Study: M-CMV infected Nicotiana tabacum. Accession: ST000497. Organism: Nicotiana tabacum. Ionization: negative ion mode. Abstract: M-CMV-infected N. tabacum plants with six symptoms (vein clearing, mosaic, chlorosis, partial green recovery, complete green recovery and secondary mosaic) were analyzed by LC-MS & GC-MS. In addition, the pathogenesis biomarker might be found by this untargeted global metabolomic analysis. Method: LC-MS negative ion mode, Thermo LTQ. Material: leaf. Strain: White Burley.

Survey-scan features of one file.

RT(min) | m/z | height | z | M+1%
6.22 | 729.6 | 1.7e3 | - | -
6.22 | 753.7 | 1.4e3 | - | -
6.22 | 535.5 | 1.3e3 | - | -
6.22 | 316.6 | 8.8e2 | - | -
6.22 | 656.7 | 8.0e2 | - | -
6.22 | 964.2 | 7.8e2 | - | -
6.22 | 979.3 | 5.4e2 | - | -
6.23 | 779.6 | 3.9e3 | - | -
6.23 | 722.7 | 2.6e3 | - | -
6.23 | 983.5 | 1.8e3 | - | -
6.23 | 628.7 | 1.6e3 | - | -
6.23 | 850.5 | 1.5e3 | - | -
6.23 | 963.6 | 1.3e3 | - | -
6.23 | 654.7 | 1.0e3 | - | -
6.23 | 513.3 | 9.1e2 | - | -
6.23 | 421.6 | 7.3e2 | - | -
6.23 | 247.1 | 5.7e2 | - | -
6.23 | 848.4 | 3.9e3 | - | -
6.23 | 751.6 | 3.8e3 | 1 | 36
6.23 | 355.5 | 3.2e3 | - | -
6.23 | 935.5 | 3.0e3 | - | -
6.23 | 943.4 | 2.4e3 | - | -
6.23 | 607.5 | 1.6e3 | - | -
6.23 | 523.6 | 1.3e3 | - | -
6.23 | 739.8 | 1.3e3 | - | -
6.23 | 966.5 | 1.3e3 | 1 | 97
6.23 | 353.4 | 1.3e3 | - | -
6.23 | 671.9 | 1.2e3 | - | -
6.23 | 971.4 | 1.0e3 | - | -
6.23 | 703.9 | 1.0e3 | - | -
6.23 | 989.7 | 9.6e2 | - | -
6.23 | 232.2 | 8.9e2 | - | -
6.23 | 642.7 | 8.0e2 | - | -
6.23 | 326.4 | 8.0e2 | - | -
6.23 | 679.9 | 6.7e2 | - | -
6.24 | 627.8 | 2.1e3 | - | -
6.24 | 683.6 | 1.5e3 | - | -
6.24 | 865.5 | 1.5e3 | - | -
6.24 | 877.8 | 1.4e3 | - | -
6.24 | 778.7 | 1.3e3 | - | -
6.24 | 955.1 | 1.1e3 | - | -
6.24 | 553.4 | 1.0e3 | - | -
6.24 | 376.2 | 9.9e2 | - | -
6.24 | 98.2 | 9.5e2 | - | -
6.24 | 491.3 | 6.8e2 | - | -
6.24 | 604.6 | 5.8e2 | - | -
6.25 | 106.1 | 1.4e3 | - | -
6.25 | 756.5 | 1.1e3 | - | -
6.25 | 409.2 | 1.1e3 | - | -
6.25 | 840.7 | 7.9e2 | - | -
6.26 | 691.7 | 2.2e3 | - | -
6.26 | 958.4 | 5.3e2 | - | -
6.26 | 772.1 | 5.2e2 | - | -
6.26 | 738.7 | 4.8e2 | - | -
6.27 | 265.0 | 1.9e3 | - | -
6.27 | 175.1 | 1.4e3 | - | -
6.27 | 221.2 | 8.2e2 | - | -
6.27 | 975.4 | 5.3e2 | - | -
6.27 | 993.7 | 5.2e2 | - | -
6.27 | 208.1 | 5.0e2 | - | -
6.27 | 866.8 | 4.3e2 | - | -
6.28 | 172.3 | 2.0e3 | - | -
6.28 | 228.2 | 1.4e3 | - | -
6.28 | 392.8 | 9.9e2 | - | -
6.28 | 437.0 | 6.6e2 | - | -
6.28 | 235.1 | 6.6e2 | - | -
6.28 | 475.4 | 6.4e2 | - | -
6.28 | 243.0 | 2.9e3 | 1 | 23
6.28 | 104.1 | 2.6e3 | - | -
6.28 | 819.3 | 2.0e3 | - | -
6.28 | 484.9 | 1.3e3 | - | -
6.28 | 286.9 | 1.3e3 | - | -
6.28 | 693.4 | 1.1e3 | - | -
6.28 | 362.8 | 1.1e3 | - | -
6.28 | 154.1 | 8.9e2 | - | -
6.28 | 506.9 | 8.2e2 | - | -
6.28 | 684.9 | 4.6e2 | - | -
6.28 | 980.0 | 4.3e2 | - | -
6.28 | 218.2 | 4.3e2 | - | -
6.28 | 455.7 | 4.3e2 | - | -
6.29 | 189.1 | 1.1e3 | - | -
6.29 | 270.4 | 1.0e3 | - | -
6.29 | 397.0 | 4.8e2 | - | -
6.29 | 320.7 | 4.7e2 | - | -
6.29 | 744.6 | 4.5e2 | - | -
6.29 | 196.1 | 4.1e2 | - | -
6.30 | 612.9 | 8.2e2 | - | -
6.30 | 354.7 | 6.5e2 | - | -
6.30 | 377.0 | 6.2e2 | - | -
6.30 | 428.9 | 5.6e2 | - | -
6.30 | 362.2 | 5.2e2 | - | -
6.30 | 385.8 | 5.0e2 | - | -
6.30 | 476.4 | 4.6e2 | - | -
6.30 | 409.7 | 4.3e2 | - | -
6.30 | 330.0 | 4.1e2 | - | -
6.31 | 356.4 | 2.4e3 | - | -
6.31 | 264.5 | 1.7e3 | - | -
6.31 | 272.8 | 1.4e3 | - | -
6.31 | 181.1 | 1.3e3 | - | -
6.31 | 220.2 | 8.3e2 | - | -
